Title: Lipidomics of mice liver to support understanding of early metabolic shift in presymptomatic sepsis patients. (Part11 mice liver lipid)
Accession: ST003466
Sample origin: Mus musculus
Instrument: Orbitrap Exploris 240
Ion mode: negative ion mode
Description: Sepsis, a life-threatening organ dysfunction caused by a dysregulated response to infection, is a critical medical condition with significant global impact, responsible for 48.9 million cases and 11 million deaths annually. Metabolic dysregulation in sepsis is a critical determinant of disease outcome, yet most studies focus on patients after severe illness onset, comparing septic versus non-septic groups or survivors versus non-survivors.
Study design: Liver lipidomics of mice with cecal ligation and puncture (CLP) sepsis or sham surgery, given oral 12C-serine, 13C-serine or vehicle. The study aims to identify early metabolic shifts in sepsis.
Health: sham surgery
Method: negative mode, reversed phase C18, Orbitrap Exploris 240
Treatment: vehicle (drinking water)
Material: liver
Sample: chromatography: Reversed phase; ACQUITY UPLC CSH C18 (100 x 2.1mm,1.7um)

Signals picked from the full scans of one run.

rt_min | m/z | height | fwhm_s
9.58 | 1019.201 | 2.7e5 | 8
9.58 | 1051.193 | 1.8e5 | 7
9.58 | 440.889 | 1.6e5 | 8
9.59 | 981.225 | 6.3e5 | 12
9.60 | 595.100 | 8.2e5 | 13
9.60 | 574.478 | 5.0e5 | 10
9.60 | 1099.217 | 1.4e5 | 8
9.61 | 801.126 | 7.4e5 | 12
9.61 | 802.127 | 6.4e5 | 12
9.61 | 982.227 | 6.3e5 | 11
9.61 | 766.539 | 4.8e5 | 9
9.63 | 599.500 | 7.1e5 | 8
9.63 | 579.070 | 1.5e5 | 13
9.64 | 681.427 | 2.9e5 | 7
9.64 | 671.398 | 2.8e5 | 8
9.64 | 767.542 | 2.3e5 | 9
9.64 | 1030.159 | 1.8e5 | 19
9.64 | 536.504 | 1.6e5 | 6
9.65 | 652.473 | 5.5e5 | 7
9.65 | 968.571 | 2.4e5 | 14
9.65 | 575.482 | 2.3e5 | 9
9.65 | 371.066 | 1.6e5 | 13
9.65 | 595.487 | 1.6e5 | 7
9.66 | 1052.536 | 5.7e5 | 14
9.66 | 906.555 | 3.7e5 | 14
9.66 | 926.514 | 3.1e5 | 14
9.66 | 954.231 | 1.5e5 | 11
9.67 | 985.552 | 7.1e5 | 13
9.67 | 990.566 | 4.9e5 | 14
9.67 | 921.500 | 4.3e5 | 12
9.67 | 924.585 | 4.2e5 | 12
9.67 | 845.566 | 4.1e5 | 12
9.67 | 988.484 | 3.7e5 | 14
9.67 | 951.232 | 2.9e5 | 13
9.67 | 998.077 | 2.4e5 | 14
9.67 | 1114.508 | 2.0e5 | 15
9.67 | 1059.564 | 1.5e5 | 12
9.67 | 990.499 | 1.5e5 | 12
9.68 | 878.215 | 4.4e5 | 8
9.68 | 507.121 | 3.7e5 | 10
9.68 | 938.553 | 2.7e5 | 12
9.68 | 789.144 | 2.5e5 | 9
9.68 | 833.600 | 2.1e5 | 16
9.68 | 672.401 | 1.6e5 | 8
9.70 | 1013.088 | 1.1e6 | 9
9.70 | 743.139 | 6.5e5 | 10
9.70 | 297.047 | 5.3e5 | 12
9.70 | 967.181 | 2.8e5 | 10
9.70 | 491.359 | 1.7e5 | 14
9.70 | 874.501 | 1.6e5 | 10
9.71 | 461.116 | 7.9e5 | 12
9.71 | 793.548 | 4.9e5 | 11
9.71 | 877.214 | 4.3e5 | 9
9.71 | 995.077 | 4.1e5 | 9
9.71 | 846.562 | 3.4e5 | 12
9.71 | 445.085 | 2.4e5 | 11
9.71 | 1131.134 | 1.6e5 | 10
9.72 | 920.496 | 7.5e5 | 12
9.72 | 593.122 | 5.9e5 | 10
9.72 | 848.497 | 1.9e5 | 14
9.72 | 880.213 | 1.8e5 | 10
9.72 | 969.574 | 1.5e5 | 13
9.72 | 904.520 | 1.5e5 | 12
9.73 | 858.526 | 1.3e6 | 12
9.73 | 984.549 | 1.2e6 | 14
9.73 | 844.562 | 8.1e5 | 13
9.73 | 986.555 | 2.5e5 | 14
9.73 | 888.502 | 1.9e5 | 11
9.73 | 989.488 | 1.8e5 | 14
9.73 | 927.516 | 1.8e5 | 16
9.73 | 1133.133 | 1.7e5 | 10
9.74 | 871.581 | 3.0e5 | 14
9.74 | 912.549 | 2.5e5 | 15
9.74 | 1120.523 | 2.2e5 | 16
9.74 | 969.174 | 2.2e5 | 9
9.74 | 463.114 | 2.1e5 | 21
9.74 | 878.130 | 1.6e5 | 9
9.75 | 808.102 | 5.6e5 | 13
9.75 | 896.153 | 4.0e5 | 24
9.76 | 974.524 | 1.7e5 | 14
9.79 | 816.554 | 6.4e5 | 10
9.79 | 1182.495 | 1.4e5 | 16
9.80 | 992.074 | 3.0e5 | 7
9.80 | 1041.121 | 2.8e5 | 10
9.83 | 963.119 | 1.2e6 | 9
9.83 | 977.152 | 6.1e5 | 9
9.83 | 1058.042 | 3.5e5 | 6
9.83 | 1056.043 | 2.8e5 | 7
9.83 | 982.044 | 2.8e5 | 6
9.83 | 1046.013 | 2.6e5 | 8
9.83 | 986.044 | 2.1e5 | 8
9.83 | 948.594 | 1.9e5 | 10
9.84 | 1048.012 | 3.4e5 | 7
9.85 | 1037.119 | 8.9e5 | 9
9.85 | 1139.154 | 3.7e5 | 11
9.86 | 1071.167 | 1.1e6 | 10
9.86 | 1047.014 | 2.1e5 | 8
9.86 | 1061.138 | 1.9e5 | 11
9.88 | 440.889 | 2.4e5 | 13
9.88 | 1063.136 | 2.3e5 | 10
9.88 | 1088.159 | 2.3e5 | 5
9.88 | 1090.162 | 1.9e5 | 9
9.89 | 219.845 | 4.0e5 | 14
9.89 | 968.108 | 2.0e5 | 11
9.89 | 1113.135 | 1.9e5 | 9
9.90 | 947.178 | 4.9e5 | 9
9.90 | 310.931 | 1.8e5 | 13
9.92 | 242.943 | 4.2e5 | 14
9.93 | 207.837 | 2.1e5 | 15
9.93 | 205.840 | 2.0e5 | 14
9.94 | 221.842 | 2.5e5 | 14
9.94 | 508.876 | 1.5e5 | 13
9.95 | 372.901 | 1.9e5 | 14
9.97 | 341.049 | 4.5e5 | 18
9.98 | 1097.199 | 3.3e5 | 10
9.98 | 254.957 | 1.6e5 | 16
9.99 | 1046.200 | 2.0e5 | 7
9.99 | 1082.119 | 1.7e5 | 10
10.00 | 1021.185 | 8.5e5 | 10
10.00 | 1019.181 | 7.2e5 | 9
10.00 | 252.997 | 2.5e5 | 35
10.01 | 1088.126 | 1.8e5 | 11
10.01 | 943.185 | 1.7e5 | 11
10.02 | 231.932 | 2.4e5 | 15
10.02 | 1055.167 | 2.4e5 | 20
10.02 | 239.949 | 2.3e5 | 6
10.02 | 1100.197 | 2.1e5 | 9
10.02 | 215.868 | 2.1e5 | 14
10.02 | 1083.116 | 1.9e5 | 8
10.02 | 235.926 | 1.8e5 | 10
10.02 | 1017.523 | 1.6e5 | 10
10.02 | 229.874 | 1.5e5 | 14
10.04 | 766.539 | 8.5e5 | 10
10.04 | 889.552 | 2.5e5 | 15
10.04 | 945.184 | 2.1e5 | 8
10.05 | 983.205 | 1.2e6 | 10
10.05 | 1045.519 | 1.5e5 | 15
10.06 | 249.978 | 2.7e5 | 8
10.06 | 1097.528 | 2.2e5 | 16
10.06 | 907.208 | 2.2e5 | 10
10.06 | 823.565 | 2.1e5 | 13
10.06 | 956.537 | 1.8e5 | 16
10.06 | 944.185 | 1.5e5 | 8
10.06 | 1021.516 | 1.5e5 | 11
10.06 | 978.525 | 1.4e5 | 13
10.07 | 595.101 | 1.4e6 | 9
10.07 | 727.108 | 3.0e5 | 9
10.07 | 1036.117 | 2.7e5 | 11
10.07 | 1074.093 | 1.7e5 | 16
10.08 | 207.976 | 3.3e5 | 21
10.08 | 1053.168 | 3.0e5 | 20
10.08 | 945.574 | 2.3e5 | 13
10.08 | 1035.563 | 2.2e5 | 14
10.08 | 1044.509 | 1.8e5 | 16
10.09 | 221.025 | 1.1e6 | 22
10.09 | 1028.536 | 9.4e5 | 14
10.09 | 817.158 | 6.7e5 | 10
10.09 | 641.107 | 2.0e5 | 8
10.09 | 939.160 | 1.8e5 | 11
10.09 | 988.202 | 1.7e5 | 8
10.09 | 729.107 | 1.6e5 | 8
10.09 | 966.505 | 1.5e5 | 14
10.10 | 966.565 | 8.6e5 | 14
10.10 | 882.553 | 7.1e5 | 12
10.10 | 888.550 | 5.1e5 | 14
10.10 | 847.581 | 4.2e5 | 13
10.10 | 1158.494 | 2.4e5 | 16
10.10 | 890.550 | 2.1e5 | 14
10.10 | 770.566 | 1.5e5 | 8
10.10 | 849.111 | 1.5e5 | 6
10.11 | 820.563 | 1.1e6 | 14
10.11 | 1011.208 | 6.6e5 | 8
10.11 | 921.150 | 5.6e5 | 8
10.11 | 1003.170 | 5.1e5 | 12
10.11 | 944.571 | 3.2e5 | 11
10.11 | 1090.507 | 3.2e5 | 12
10.11 | 982.540 | 2.0e5 | 14
10.11 | 992.567 | 2.0e5 | 15
10.11 | 1072.095 | 1.9e5 | 15
10.11 | 728.107 | 1.9e5 | 10
10.11 | 1056.167 | 1.7e5 | 20
10.11 | 901.586 | 1.6e5 | 12
10.11 | 1164.512 | 1.5e5 | 16
10.11 | 1060.554 | 1.5e5 | 10
10.12 | 1037.118 | 4.3e5 | 10
10.12 | 1001.173 | 4.1e5 | 11
10.12 | 914.553 | 3.6e5 | 14
10.12 | 950.525 | 2.9e5 | 14
10.12 | 1100.088 | 2.6e5 | 8
10.12 | 203.087 | 2.5e5 | 13
10.12 | 1012.559 | 1.5e5 | 14
10.13 | 1079.188 | 7.1e5 | 10
10.13 | 1127.167 | 3.3e5 | 12
10.13 | 848.584 | 2.2e5 | 15
10.13 | 830.674 | 2.0e5 | 11
10.13 | 1018.511 | 2.0e5 | 15
10.13 | 1015.199 | 1.7e5 | 9
10.14 | 1007.164 | 1.2e6 | 12
10.14 | 1096.524 | 3.6e5 | 16
10.14 | 1004.169 | 3.3e5 | 12
10.14 | 801.127 | 2.0e5 | 11
10.14 | 1034.554 | 1.9e5 | 16
10.15 | 718.529 | 2.3e5 | 10
10.15 | 964.571 | 1.6e5 | 12
10.16 | 1002.173 | 3.8e5 | 12
10.18 | 1130.169 | 1.9e5 | 12
10.18 | 983.547 | 1.6e5 | 15
10.19 | 716.523 | 1.5e6 | 16
10.19 | 784.511 | 1.4e5 | 13
10.20 | 954.122 | 8.0e5 | 13
10.20 | 204.974 | 2.3e5 | 33
10.22 | 1139.153 | 5.0e5 | 9
10.22 | 924.594 | 2.0e5 | 12
10.23 | 953.122 | 8.7e5 | 14
10.23 | 1063.137 | 3.9e5 | 9
10.23 | 935.111 | 3.5e5 | 12
10.23 | 1062.139 | 3.0e5 | 10
10.23 | 1061.138 | 2.8e5 | 10
10.25 | 221.842 | 2.4e5 | 9
10.25 | 1198.029 | 1.6e5 | 7
10.26 | 1187.135 | 4.2e5 | 9
10.26 | 1088.157 | 3.4e5 | 5
10.26 | 1113.138 | 1.7e5 | 10
10.26 | 378.918 | 1.5e5 | 10
10.27 | 304.914 | 8.0e5 | 15
10.27 | 288.936 | 2.4e5 | 17
10.27 | 372.901 | 2.2e5 | 11
10.27 | 310.931 | 1.8e5 | 10
10.28 | 242.943 | 4.0e5 | 14
10.30 | 936.111 | 4.9e5 | 13
10.30 | 928.080 | 4.1e5 | 4
10.30 | 219.845 | 4.1e5 | 9
10.30 | 926.081 | 3.4e5 | 5
10.30 | 927.082 | 3.3e5 | 3
10.30 | 205.840 | 2.0e5 | 7
10.30 | 207.837 | 1.9e5 | 8
10.30 | 215.868 | 1.6e5 | 8
10.32 | 917.186 | 1.2e6 | 5
10.32 | 977.164 | 4.6e5 | 5
10.32 | 903.152 | 4.6e5 | 6
10.32 | 878.129 | 1.4e5 | 4
10.33 | 943.185 | 3.1e5 | 7
10.33 | 440.889 | 2.6e5 | 12
10.34 | 998.083 | 2.0e5 | 8
10.35 | 1128.177 | 5.8e5 | 3
10.35 | 1006.122 | 3.5e5 | 5
10.35 | 933.108 | 2.8e5 | 3
10.35 | 932.106 | 2.1e5 | 4
10.35 | 972.204 | 1.9e5 | 6
10.35 | 1131.120 | 1.8e5 | 5
10.35 | 1138.140 | 1.5e5 | 5
10.36 | 1165.122 | 3.0e5 | 21
10.36 | 996.081 | 2.7e5 | 8
10.36 | 1102.214 | 2.6e5 | 9
10.36 | 995.078 | 2.1e5 | 8
10.36 | 879.126 | 2.1e5 | 9
10.36 | 971.204 | 1.9e5 | 6
10.37 | 890.197 | 3.9e5 | 10
10.37 | 928.515 | 3.1e5 | 16
10.37 | 970.501 | 3.0e5 | 7
10.37 | 887.487 | 1.6e5 | 5
10.38 | 461.116 | 9.5e5 | 10
10.38 | 1011.201 | 4.5e5 | 12
10.38 | 889.196 | 4.1e5 | 9
10.38 | 892.606 | 1.9e5 | 10
10.38 | 892.484 | 1.8e5 | 6
10.38 | 913.204 | 1.8e5 | 4
10.38 | 1068.222 | 1.7e5 | 6
10.38 | 297.153 | 1.7e5 | 7
10.38 | 956.454 | 1.6e5 | 4
10.38 | 908.467 | 1.5e5 | 3
10.39 | 821.155 | 7.6e5 | 8
10.39 | 789.144 | 6.0e5 | 10
10.39 | 1042.177 | 1.8e5 | 6
10.40 | 727.107 | 1.2e6 | 9
10.40 | 929.517 | 2.1e5 | 10
10.40 | 1043.178 | 2.1e5 | 14
10.40 | 1095.443 | 2.1e5 | 14
10.40 | 744.545 | 1.5e5 | 5
10.41 | 864.506 | 7.2e5 | 14
10.41 | 1012.202 | 4.5e5 | 10
10.41 | 892.193 | 2.4e5 | 7
10.41 | 672.100 | 1.5e5 | 10
10.43 | 910.207 | 1.3e6 | 8
10.43 | 964.484 | 1.2e6 | 17
10.43 | 748.136 | 7.1e5 | 10
10.43 | 1154.131 | 4.0e5 | 16
10.43 | 791.143 | 3.2e5 | 10
10.43 | 1150.129 | 3.0e5 | 11
10.43 | 1143.134 | 2.7e5 | 10
10.43 | 463.113 | 2.6e5 | 8
10.43 | 315.058 | 1.9e5 | 10
10.43 | 421.226 | 1.8e5 | 13
10.43 | 1157.130 | 1.5e5 | 6
10.44 | 1053.248 | 1.4e6 | 14
10.44 | 902.513 | 1.1e6 | 16
10.44 | 948.507 | 2.9e5 | 14
10.44 | 805.195 | 2.8e5 | 7
10.44 | 1056.245 | 2.8e5 | 12
10.44 | 878.138 | 2.7e5 | 9
10.44 | 227.494 | 2.5e5 | 9
10.44 | 1108.181 | 2.0e5 | 22
10.44 | 911.465 | 1.7e5 | 10
10.45 | 1026.394 | 7.7e5 | 9
10.45 | 1026.367 | 6.8e5 | 10
10.45 | 824.497 | 5.9e5 | 16
10.45 | 507.121 | 4.9e5 | 9
10.45 | 886.483 | 4.3e5 | 15
10.45 | 1122.138 | 3.6e5 | 10
10.45 | 881.523 | 3.4e5 | 11
10.45 | 1129.122 | 3.1e5 | 13
10.45 | 918.487 | 2.6e5 | 16
10.45 | 913.481 | 1.7e5 | 14
10.46 | 298.046 | 1.1e6 | 9
10.46 | 1153.132 | 5.5e5 | 12
10.46 | 850.500 | 5.0e5 | 15
10.46 | 1094.441 | 4.2e5 | 14
10.46 | 1048.238 | 3.9e5 | 13
10.46 | 1059.231 | 3.4e5 | 10
10.46 | 1156.131 | 3.1e5 | 6
10.46 | 730.178 | 2.9e5 | 10
10.46 | 1062.232 | 2.5e5 | 7
10.46 | 256.317 | 2.1e5 | 10
10.46 | 256.817 | 2.0e5 | 10
10.47 | 203.087 | 8.1e5 | 12
10.47 | 299.044 | 6.6e5 | 6
10.47 | 1026.109 | 6.3e5 | 10
10.47 | 1027.438 | 3.9e5 | 11
10.47 | 804.197 | 3.1e5 | 10
10.47 | 256.567 | 2.5e5 | 10
10.47 | 1138.139 | 2.5e5 | 12
10.47 | 966.491 | 2.4e5 | 13
10.47 | 980.458 | 2.0e5 | 15
10.47 | 971.507 | 2.0e5 | 15
10.47 | 256.560 | 1.9e5 | 8
10.47 | 1062.167 | 1.6e5 | 12
10.47 | 256.310 | 1.6e5 | 8
10.48 | 880.519 | 4.8e5 | 14
10.48 | 203.074 | 4.5e5 | 11
10.48 | 1050.251 | 4.5e5 | 13
10.48 | 803.196 | 3.7e5 | 9
10.48 | 1174.151 | 3.6e5 | 9
10.48 | 1140.231 | 3.1e5 | 21
10.48 | 1079.172 | 3.0e5 | 12
10.48 | 956.122 | 2.3e5 | 12
10.48 | 866.462 | 1.7e5 | 8
10.48 | 1137.140 | 1.6e5 | 12
10.48 | 866.511 | 1.5e5 | 10
10.49 | 743.543 | 5.4e5 | 16
10.49 | 1032.470 | 5.0e5 | 16
10.49 | 1061.230 | 4.6e5 | 10
10.49 | 1137.247 | 4.4e5 | 15
10.49 | 1151.130 | 3.6e5 | 14
10.49 | 1038.228 | 2.9e5 | 9
10.49 | 317.072 | 2.7e5 | 8
10.49 | 1060.231 | 2.7e5 | 13
10.49 | 914.471 | 2.4e5 | 8
10.49 | 1063.168 | 2.0e5 | 8
10.49 | 256.810 | 1.7e5 | 5
10.50 | 1054.248 | 8.6e5 | 13
10.50 | 965.488 | 7.4e5 | 15
10.50 | 1025.396 | 6.8e5 | 3
10.50 | 1026.444 | 5.4e5 | 14
10.50 | 1123.136 | 4.7e5 | 11
10.50 | 201.071 | 3.8e5 | 11
10.50 | 954.458 | 3.2e5 | 15
10.50 | 951.143 | 3.1e5 | 12
10.50 | 1082.174 | 2.1e5 | 10
10.51 | 851.511 | 4.2e5 | 16
10.51 | 1121.136 | 3.8e5 | 17
10.51 | 904.520 | 2.7e5 | 10
10.51 | 829.535 | 2.7e5 | 14
10.51 | 981.465 | 2.3e5 | 6
10.51 | 1177.159 | 1.6e5 | 11
10.51 | 919.497 | 1.6e5 | 17
10.52 | 1155.131 | 3.3e5 | 16
10.52 | 729.177 | 3.2e5 | 9
10.52 | 744.545 | 1.7e5 | 6
10.52 | 1114.217 | 1.5e5 | 5
10.53 | 742.539 | 1.0e6 | 19
10.53 | 952.144 | 2.7e5 | 11
10.53 | 892.484 | 2.1e5 | 8
10.54 | 1027.170 | 9.7e5 | 6
10.54 | 1101.213 | 7.1e5 | 21
10.54 | 641.107 | 5.8e5 | 8
10.54 | 953.123 | 4.5e5 | 10
10.54 | 1166.121 | 3.6e5 | 14
10.54 | 1100.459 | 1.9e5 | 8
10.54 | 852.514 | 1.9e5 | 14
10.54 | 887.485 | 1.8e5 | 11
10.54 | 801.126 | 1.8e5 | 6
10.54 | 1142.139 | 1.6e5 | 3
10.54 | 1022.448 | 1.6e5 | 4
10.54 | 948.456 | 1.6e5 | 5
10.56 | 1139.235 | 4.3e5 | 19
10.56 | 1069.218 | 3.5e5 | 19
10.56 | 1033.474 | 2.9e5 | 17
10.56 | 891.178 | 2.1e5 | 5
10.56 | 1071.148 | 2.1e5 | 7
10.56 | 970.438 | 1.9e5 | 7
